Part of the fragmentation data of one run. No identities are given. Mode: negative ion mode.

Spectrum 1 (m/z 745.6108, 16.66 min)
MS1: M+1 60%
DOMINANT (50-100%):
322.6913 / 431.7500 / 498.9792 / 244.7816 / 648.6528 / 67.9799 / 201.7587 / 84.8735

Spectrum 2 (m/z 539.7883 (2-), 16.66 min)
DOMINANT (50-100%):
146.9383 / 218.1593 / 280.8698 / 190.9280 / 102.9480
MAJOR (15-50%):
187.9414 / 118.9429 / 236.8772 / 174.8786 / 218.8685 / 235.9256 / 162.9327 / 352.8552 / 60.6188

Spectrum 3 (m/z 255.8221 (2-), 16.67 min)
DOMINANT (50-100%):
219.8456
TRACE (0-4%):
112.9845

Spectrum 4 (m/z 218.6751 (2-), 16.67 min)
DOMINANT (50-100%):
174.9895 / 127.8695 / 199.0003
MAJOR (15-50%):
198.9810 / 178.9933 / 170.9874 / 158.8931 / 159.8606 / 175.0381 / 142.8975 / 190.9931 / 132.9899 / 157.8849
MINOR (4-15%):
142.9925

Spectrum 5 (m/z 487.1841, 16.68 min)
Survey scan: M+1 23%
DOMINANT (50-100%):
259.1069 / 73.0398 / 487.1829
MINOR (4-15%):
173.0587 / 60.9397 / 60.9430 / 426.9860 / 187.9414 / 301.1219 / 85.0399
TRACE (0-4%):
160.8427 / 446.9953 / 181.0679

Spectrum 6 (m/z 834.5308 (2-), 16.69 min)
DOMINANT (50-100%):
283.2656 / 301.6597 / 152.9957
MAJOR (15-50%):
60.9394 / 702.5503 / 702.6764 / 715.2261 / 737.4893 / 702.4166 / 60.9358 / 154.2099 / 410.2687 / 550.9652 / 111.0093

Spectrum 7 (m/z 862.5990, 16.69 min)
DOMINANT (50-100%):
60.9463 / 709.4547 / 213.0156
MAJOR (15-50%):
241.2823 / 354.6676

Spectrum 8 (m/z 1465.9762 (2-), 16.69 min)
DOMINANT (50-100%):
215.2786
MAJOR (15-50%):
215.2526
MINOR (4-15%):
762.2240 / 1351.5969 / 335.9897 / 823.4878 / 104.5686

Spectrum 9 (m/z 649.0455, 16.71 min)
DOMINANT (50-100%):
649.0461
MAJOR (15-50%):
435.0236
MINOR (4-15%):
219.0076
TRACE (0-4%):
213.0145 / 367.0188 / 347.0119 / 629.0424 / 387.0240 / 580.0485 / 501.0129 / 388.9850 / 145.8594 / 541.0206

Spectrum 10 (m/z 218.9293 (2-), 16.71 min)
DOMINANT (50-100%):
160.8416 / 174.9896
MAJOR (15-50%):
198.9818 / 198.9997 / 178.9924 / 170.9875 / 190.9925 / 60.9401 / 132.9898
MINOR (4-15%):
129.8667 / 201.8347 / 159.8931 / 158.8932 / 61.9873

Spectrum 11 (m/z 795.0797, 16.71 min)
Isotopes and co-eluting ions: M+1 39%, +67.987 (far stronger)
DOMINANT (50-100%):
795.0733
MAJOR (15-50%):
266.2633 / 301.7031 / 243.0958 / 415.8243 / 588.8791

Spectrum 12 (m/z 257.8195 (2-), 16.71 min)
DOMINANT (50-100%):
221.8424
MAJOR (15-50%):
219.8454
TRACE (0-4%):
218.1054 / 257.8203

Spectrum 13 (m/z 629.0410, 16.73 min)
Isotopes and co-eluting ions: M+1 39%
DOMINANT (50-100%):
629.0397
TRACE (0-4%):
60.9401 / 60.9432 / 207.1100

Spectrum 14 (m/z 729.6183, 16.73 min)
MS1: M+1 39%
DOMINANT (50-100%):
219.0951 / 219.1207
MAJOR (15-50%):
248.2582 / 222.7855 / 66.9499

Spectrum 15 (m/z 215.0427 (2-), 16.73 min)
DOMINANT (50-100%):
125.8725
MAJOR (15-50%):
194.9876 / 182.8594 / 157.8623 / 166.9924
MINOR (4-15%):
219.1163 / 128.9952 / 195.0076 / 159.0424 / 126.8799 / 171.1028 / 197.1178 / 153.1284 / 60.5857

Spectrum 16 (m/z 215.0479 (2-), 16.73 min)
DOMINANT (50-100%):
125.8724
MAJOR (15-50%):
194.9876 / 182.8591 / 157.8627 / 166.9923
MINOR (4-15%):
128.9954 / 219.1131 / 195.0067 / 159.0421 / 60.5863 / 170.8704 / 126.8805 / 153.1274 / 197.1171

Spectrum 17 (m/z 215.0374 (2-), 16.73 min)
DOMINANT (50-100%):
125.8725
MAJOR (15-50%):
182.8594 / 194.9872 / 157.8627 / 166.9924
MINOR (4-15%):
219.0846 / 128.9951 / 195.0064 / 153.1279 / 159.0422 / 126.8801 / 197.1180 / 219.1106 / 215.0338

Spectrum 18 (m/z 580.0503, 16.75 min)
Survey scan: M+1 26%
DOMINANT (50-100%):
580.0501
MINOR (4-15%):
367.0367
TRACE (0-4%):
560.0408 / 60.9413 / 559.0322 / 482.5542 / 491.0401 / 83.9975 / 149.0195 / 313.1637 / 152.9531

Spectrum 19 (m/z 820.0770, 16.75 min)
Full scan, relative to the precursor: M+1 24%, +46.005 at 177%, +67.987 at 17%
DOMINANT (50-100%):
820.0741
MAJOR (15-50%):
60.9396
MINOR (4-15%):
60.9363 / 526.2274 / 273.7990 / 221.1795

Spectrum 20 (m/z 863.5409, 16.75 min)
DOMINANT (50-100%):
60.9396 / 213.0139 / 702.8723
MAJOR (15-50%):
435.0217 / 227.9984 / 836.4011 / 558.1693 / 96.8740 / 135.1498 / 125.8910 / 278.2458

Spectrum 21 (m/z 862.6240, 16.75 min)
DOMINANT (50-100%):
215.9324
MAJOR (15-50%):
213.0151
MINOR (4-15%):
370.8298 / 278.8846 / 393.8369 / 449.1616 / 101.0351

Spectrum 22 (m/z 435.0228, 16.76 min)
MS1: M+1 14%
DOMINANT (50-100%):
435.0232
MINOR (4-15%):
215.9297
TRACE (0-4%):
327.0075 / 347.0126 / 415.0226 / 395.0050 / 374.9910 / 307.0027 / 345.0120

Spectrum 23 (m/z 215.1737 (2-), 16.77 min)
DOMINANT (50-100%):
125.8724
MAJOR (15-50%):
157.8626 / 182.8595 / 194.9876 / 166.9919
MINOR (4-15%):
128.9953 / 195.0074 / 126.8807 / 60.9395 / 159.0423 / 153.1273 / 116.9954
TRACE (0-4%):
99.9249 / 127.8698

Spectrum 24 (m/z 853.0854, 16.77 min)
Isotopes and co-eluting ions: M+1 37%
DOMINANT (50-100%):
853.0916 / 215.7737
MAJOR (15-50%):
215.7480
MINOR (4-15%):
213.0149 / 301.7140

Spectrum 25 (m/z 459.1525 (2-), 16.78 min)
DOMINANT (50-100%):
245.0910
MAJOR (15-50%):
459.1526
MINOR (4-15%):
215.7369 / 215.7747
TRACE (0-4%):
301.7128 / 419.0021 / 215.7078 / 301.6467 / 60.7784 / 215.8038 / 350.9933

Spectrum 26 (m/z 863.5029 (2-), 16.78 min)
DOMINANT (50-100%):
219.3199 / 213.0146 / 60.5806 / 219.2934
MAJOR (15-50%):
232.9363 / 386.7508 / 149.6551 / 83.4830 / 367.0205 / 744.6858 / 196.6250 / 226.5923 / 216.6140 / 66.9846

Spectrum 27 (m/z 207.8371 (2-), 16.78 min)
DOMINANT (50-100%):
127.8694 / 125.8724
MAJOR (15-50%):
162.8385 / 163.8465 / 159.8596
MINOR (4-15%):
157.8624 / 161.8853
TRACE (0-4%):
207.8396 / 176.8585

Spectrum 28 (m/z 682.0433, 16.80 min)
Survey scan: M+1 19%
DOMINANT (50-100%):
453.0338 / 682.0430
MAJOR (15-50%):
213.0143 / 215.9778 / 143.0110
MINOR (4-15%):
650.0554 / 229.0096 / 215.9519
TRACE (0-4%):
370.6775 / 67.0274 / 360.3762 / 638.2400 / 176.1464 / 288.9673

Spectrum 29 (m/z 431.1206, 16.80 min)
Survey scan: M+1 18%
DOMINANT (50-100%):
231.0751 / 199.0372
MAJOR (15-50%):
173.0578 / 431.1176 / 411.0013 / 218.9765
MINOR (4-15%):
390.9922 / 143.0498 / 231.0103 / 171.0560 / 370.9939 / 350.9873
TRACE (0-4%):
57.0086 / 125.0958

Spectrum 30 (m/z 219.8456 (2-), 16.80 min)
DOMINANT (50-100%):
219.8455
MAJOR (15-50%):
160.8417
TRACE (0-4%):
201.8346 / 159.8941 / 129.8664 / 143.8985 / 202.8869 / 160.8919 / 184.8766 / 60.9468 / 201.8794 / 161.8569 / 187.8880 / 158.8854

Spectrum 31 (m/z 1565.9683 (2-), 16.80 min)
DOMINANT (50-100%):
218.0475
MAJOR (15-50%):
988.8719 / 346.3983 / 324.8470 / 128.8310 / 185.6603 / 839.3679 / 121.7327 / 150.8104 / 217.6103

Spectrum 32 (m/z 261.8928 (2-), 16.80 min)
DOMINANT (50-100%):
219.8454 / 160.8416 / 261.8929
MAJOR (15-50%):
246.8690 / 223.8396 / 228.9030 / 242.9190
MINOR (4-15%):
153.8680 / 99.9249 / 243.8095 / 225.7993 / 210.8929 / 224.9081 / 220.8530

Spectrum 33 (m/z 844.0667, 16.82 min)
DOMINANT (50-100%):
844.0673 / 671.8074 / 793.2208 / 570.6075 / 323.6664

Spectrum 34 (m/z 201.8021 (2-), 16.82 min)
DOMINANT (50-100%):
164.8357 / 201.8020
MAJOR (15-50%):
159.8934 / 166.8327
TRACE (0-4%):
219.8454 / 141.8678

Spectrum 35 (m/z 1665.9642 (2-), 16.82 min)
DOMINANT (50-100%):
215.3458
MAJOR (15-50%):
301.6613
MINOR (4-15%):
1490.6663 / 242.9846 / 239.2161 / 128.8306 / 245.9170 / 194.3277 / 198.1587

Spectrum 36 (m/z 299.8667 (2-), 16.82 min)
DOMINANT (50-100%):
263.8900
MAJOR (15-50%):
261.8927 / 221.8425 / 262.8816 / 219.8456 / 248.8658 / 112.9847
MINOR (4-15%):
260.8852 / 246.8696 / 217.3763 / 68.9948 / 187.9420 / 228.9031
TRACE (0-4%):
299.8675

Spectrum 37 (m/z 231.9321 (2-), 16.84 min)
DOMINANT (50-100%):
175.9416 / 99.9249 / 187.9417 / 115.9199 / 143.9514 / 186.9343
MAJOR (15-50%):
116.9277 / 127.8695 / 100.9327 / 142.9435 / 129.9356 / 144.9227 / 84.9377
MINOR (4-15%):
147.9464

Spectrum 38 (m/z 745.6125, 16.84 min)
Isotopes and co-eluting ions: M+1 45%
DOMINANT (50-100%):
215.3360
MAJOR (15-50%):
215.3095 / 60.8549
MINOR (4-15%):
614.7558 / 73.7018 / 196.7357 / 119.6868

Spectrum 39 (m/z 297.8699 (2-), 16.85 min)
DOMINANT (50-100%):
261.8929
MAJOR (15-50%):
219.8457 / 260.8850 / 246.8696
MINOR (4-15%):
218.9344 / 297.8699
TRACE (0-4%):
228.9039 / 134.8943 / 125.8724 / 242.9179 / 218.9092 / 112.9853

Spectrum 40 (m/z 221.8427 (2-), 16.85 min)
DOMINANT (50-100%):
221.8425
MAJOR (15-50%):
162.8386
MINOR (4-15%):
176.8365
TRACE (0-4%):
218.9202 / 203.8319 / 121.0285 / 118.8987 / 161.8937 / 177.9124 / 160.8850 / 145.8982 / 99.9246 / 204.8837 / 176.9049

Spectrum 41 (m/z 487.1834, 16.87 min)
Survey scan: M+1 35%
DOMINANT (50-100%):
259.1068 / 487.1836 / 73.0397
MINOR (4-15%):
85.0400 / 173.0585 / 466.9905 / 301.1175
TRACE (0-4%):
70.9379 / 116.0302 / 170.1083 / 284.7211

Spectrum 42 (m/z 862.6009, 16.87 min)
DOMINANT (50-100%):
219.0967 / 213.0146
MAJOR (15-50%):
435.0278 / 436.0365 / 208.2350 / 659.5099 / 540.8568 / 162.8895 / 136.8992

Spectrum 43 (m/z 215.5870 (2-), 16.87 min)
DOMINANT (50-100%):
125.8725
MAJOR (15-50%):
157.8627
MINOR (4-15%):
194.9876 / 182.8595 / 166.9926 / 126.8806 / 170.8711 / 219.0826
TRACE (0-4%):
159.0424 / 195.0067 / 127.8694 / 61.9876 / 128.9959

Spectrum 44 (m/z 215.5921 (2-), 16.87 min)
DOMINANT (50-100%):
125.8725
MAJOR (15-50%):
157.8624
MINOR (4-15%):
194.9869 / 166.9929 / 182.8590 / 126.8800 / 219.0845 / 128.9947
TRACE (0-4%):
195.0063 / 159.0420 / 153.1279 / 170.8705 / 61.9870 / 127.8693

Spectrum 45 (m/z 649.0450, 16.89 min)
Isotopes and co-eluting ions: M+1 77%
DOMINANT (50-100%):
649.0465
MAJOR (15-50%):
435.0235
MINOR (4-15%):
629.0385
TRACE (0-4%):
213.0152 / 347.0115 / 387.0254 / 367.0203 / 435.0851 / 580.0463 / 268.1612 / 277.0936 / 120.9399 / 294.1464 / 313.1342

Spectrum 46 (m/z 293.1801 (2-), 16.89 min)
DOMINANT (50-100%):
293.1798 / 96.9592
MINOR (4-15%):
218.1158 / 252.9863 / 272.9974
TRACE (0-4%):
242.9868 / 233.0041 / 193.1595 / 164.8351 / 92.9944 / 250.9431 / 244.9835 / 216.9888 / 60.6199

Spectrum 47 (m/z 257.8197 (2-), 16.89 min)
DOMINANT (50-100%):
221.8424
MAJOR (15-50%):
219.8455
MINOR (4-15%):
215.5708
TRACE (0-4%):
257.8192

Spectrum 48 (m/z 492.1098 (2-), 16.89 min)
DOMINANT (50-100%):
220.8537 / 456.1336
MAJOR (15-50%):
218.9915
MINOR (4-15%):
202.8430 / 184.8760 / 162.8396 / 202.8867 / 432.0057 / 206.8583 / 182.4091 / 377.2167 / 103.8240 / 60.5880 / 227.2206

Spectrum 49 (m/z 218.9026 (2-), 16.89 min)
DOMINANT (50-100%):
160.8418 / 174.9897
MAJOR (15-50%):
198.9822 / 198.9988 / 170.9872 / 158.8931 / 178.9921 / 190.9929 / 142.8981 / 175.0370
MINOR (4-15%):
60.5873 / 129.8667 / 201.8359 / 159.8930

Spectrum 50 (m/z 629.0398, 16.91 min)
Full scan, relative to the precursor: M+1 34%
DOMINANT (50-100%):
629.0397
TRACE (0-4%):
60.9420 / 609.0320 / 261.1056 / 416.0211

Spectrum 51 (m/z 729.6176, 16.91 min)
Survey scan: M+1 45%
DOMINANT (50-100%):
219.1135
MAJOR (15-50%):
321.0869 / 455.9430 / 542.3060 / 493.4056 / 261.7116 / 473.9781 / 305.3777

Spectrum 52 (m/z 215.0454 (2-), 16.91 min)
DOMINANT (50-100%):
125.8725
MAJOR (15-50%):
182.8601 / 194.9879 / 157.8625 / 166.9923
MINOR (4-15%):
128.9954 / 219.0969 / 153.1283 / 219.1216 / 116.9951 / 195.0061 / 197.1180 / 159.0428 / 175.0020

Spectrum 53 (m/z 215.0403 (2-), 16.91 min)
DOMINANT (50-100%):
125.8724
MAJOR (15-50%):
182.8590 / 194.9879 / 157.8624 / 166.9924
MINOR (4-15%):
195.0067 / 126.8801 / 128.9955 / 122.8935 / 60.9440 / 153.1277 / 159.0418 / 197.1181 / 116.9948

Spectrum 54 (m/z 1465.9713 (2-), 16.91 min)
DOMINANT (50-100%):
708.7230
MAJOR (15-50%):
155.7317 / 610.1865 / 130.6526 / 231.7975 / 380.3129

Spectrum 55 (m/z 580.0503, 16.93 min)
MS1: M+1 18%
DOMINANT (50-100%):
580.0504
MINOR (4-15%):
367.0355 / 215.1647
TRACE (0-4%):
559.0330 / 215.1321 / 491.0449 / 301.7054 / 560.0430 / 558.2888 / 215.2260 / 60.8945 / 123.1047

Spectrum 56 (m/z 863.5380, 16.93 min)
DOMINANT (50-100%):
213.0148 / 60.9418 / 702.4113 / 60.9390 / 702.5264
MAJOR (15-50%):
111.8570

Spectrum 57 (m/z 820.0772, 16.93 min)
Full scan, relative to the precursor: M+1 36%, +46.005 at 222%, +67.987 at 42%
DOMINANT (50-100%):
820.0723
MAJOR (15-50%):
301.7056 / 702.3962 / 60.9386 / 60.9421 / 170.0226 / 249.7922 / 132.0070 / 99.9363 / 358.8483 / 560.2625
MINOR (4-15%):
351.7156

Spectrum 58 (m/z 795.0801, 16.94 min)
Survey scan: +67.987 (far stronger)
DOMINANT (50-100%):
215.9273 / 795.0744 / 215.9538
MAJOR (15-50%):
213.0139 / 784.3648 / 159.9240 / 62.0857 / 199.9834

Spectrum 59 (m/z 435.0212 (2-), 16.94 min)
DOMINANT (50-100%):
435.0234
MINOR (4-15%):
215.9261
TRACE (0-4%):
347.0131 / 327.0058 / 415.0208 / 395.0122 / 60.7582 / 374.9883 / 367.0164 / 233.0070 / 60.7611

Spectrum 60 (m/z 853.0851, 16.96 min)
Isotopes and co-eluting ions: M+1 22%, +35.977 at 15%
DOMINANT (50-100%):
853.0908
MAJOR (15-50%):
219.0938 / 219.1190 / 213.0146
MINOR (4-15%):
237.1556 / 159.0031

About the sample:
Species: Danio rerio
MS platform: Thermo Q Exactive HF-X Orbitrap
Sample: time: 4 weeks; material: muscle; genotype: tango2 mutant; method: reversed phase C18, positive/negative switching, lipidomics; chromatography: Reversed phase; ACQUITY UPLC BEH C18 (100 x 2.1mm,1.7um)
Data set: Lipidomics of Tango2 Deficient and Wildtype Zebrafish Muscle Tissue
